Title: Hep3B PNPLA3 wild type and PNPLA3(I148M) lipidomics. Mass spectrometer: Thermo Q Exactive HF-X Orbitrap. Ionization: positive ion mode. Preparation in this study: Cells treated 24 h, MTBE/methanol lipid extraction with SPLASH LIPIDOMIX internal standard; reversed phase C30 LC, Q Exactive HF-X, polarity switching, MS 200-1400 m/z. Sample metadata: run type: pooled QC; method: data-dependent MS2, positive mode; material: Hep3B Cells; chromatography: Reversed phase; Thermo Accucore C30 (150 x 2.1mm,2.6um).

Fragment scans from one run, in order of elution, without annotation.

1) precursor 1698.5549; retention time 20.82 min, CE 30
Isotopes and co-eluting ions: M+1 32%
123.117 (27), 265.252 (24), 302.794 (75), 551.502 (99), 552.505 (43), 577.517 (36), 591.534 (100), 592.537 (62), 603.531 (50), 721.072 (22)

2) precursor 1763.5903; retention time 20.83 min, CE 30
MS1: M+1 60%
135.117 (39), 265.251 (41), 302.789 (65), 339.289 (44), 577.517 (99), 578.521 (80), 603.534 (100), 604.537 (90), 605.544 (52), 630.553 (37)

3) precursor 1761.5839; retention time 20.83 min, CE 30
135.117 (20), 265.252 (24), 339.289 (31), 551.502 (23), 575.502 (20), 577.518 (92), 601.517 (24), 603.533 (100), 605.548 (28), 629.548 (38)

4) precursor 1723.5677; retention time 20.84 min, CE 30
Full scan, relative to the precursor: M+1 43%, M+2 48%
265.252 (17), 302.777 (23), 302.801 (40), 549.487 (21), 551.503 (29), 577.518 (79), 579.532 (14), 591.534 (100), 603.532 (56), 617.548 (15)

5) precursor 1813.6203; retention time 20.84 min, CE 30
265.252 (31), 302.782 (25), 339.289 (52), 577.520 (46), 578.521 (24), 601.517 (37), 603.534 (100), 604.536 (47), 605.548 (32), 629.549 (40)

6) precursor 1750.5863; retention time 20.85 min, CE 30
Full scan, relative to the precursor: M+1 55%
265.252 (24), 302.782 (45), 302.805 (24), 577.518 (75), 578.521 (51), 591.533 (100), 592.537 (60), 603.533 (81), 604.536 (42), 605.550 (28)

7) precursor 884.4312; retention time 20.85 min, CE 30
66.016 (15), 158.846 (17), 170.072 (17), 302.780 (84), 302.802 (100), 594.337 (19), 721.773 (19), 721.838 (42), 876.541 (21)

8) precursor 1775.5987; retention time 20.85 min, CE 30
135.117 (27), 265.252 (37), 302.788 (38), 577.519 (44), 578.520 (27), 591.534 (89), 592.536 (45), 603.534 (100), 604.537 (57), 605.548 (25)

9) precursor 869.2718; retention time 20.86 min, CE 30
69.070 (42), 81.070 (63), 83.086 (50), 95.086 (100), 97.101 (69), 109.101 (62), 123.117 (43), 135.117 (43), 302.798 (86), 565.519 (59)

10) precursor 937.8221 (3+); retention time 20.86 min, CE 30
265.252 (21), 289.252 (63), 317.283 (63), 339.288 (45), 581.529 (37), 603.534 (43), 627.533 (37), 631.565 (32), 655.565 (100), 937.822 (57)

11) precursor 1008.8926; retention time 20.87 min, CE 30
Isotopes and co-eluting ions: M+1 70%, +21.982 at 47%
74.097 (32), 130.909 (15), 177.894 (14), 180.201 (17), 302.794 (100), 655.483 (18), 704.210 (29), 966.750 (17)

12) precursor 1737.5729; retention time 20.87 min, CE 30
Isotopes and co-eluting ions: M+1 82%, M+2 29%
302.791 (46), 551.501 (24), 565.517 (26), 575.501 (30), 577.518 (64), 578.520 (34), 579.529 (27), 591.534 (100), 603.535 (57), 604.535 (27)
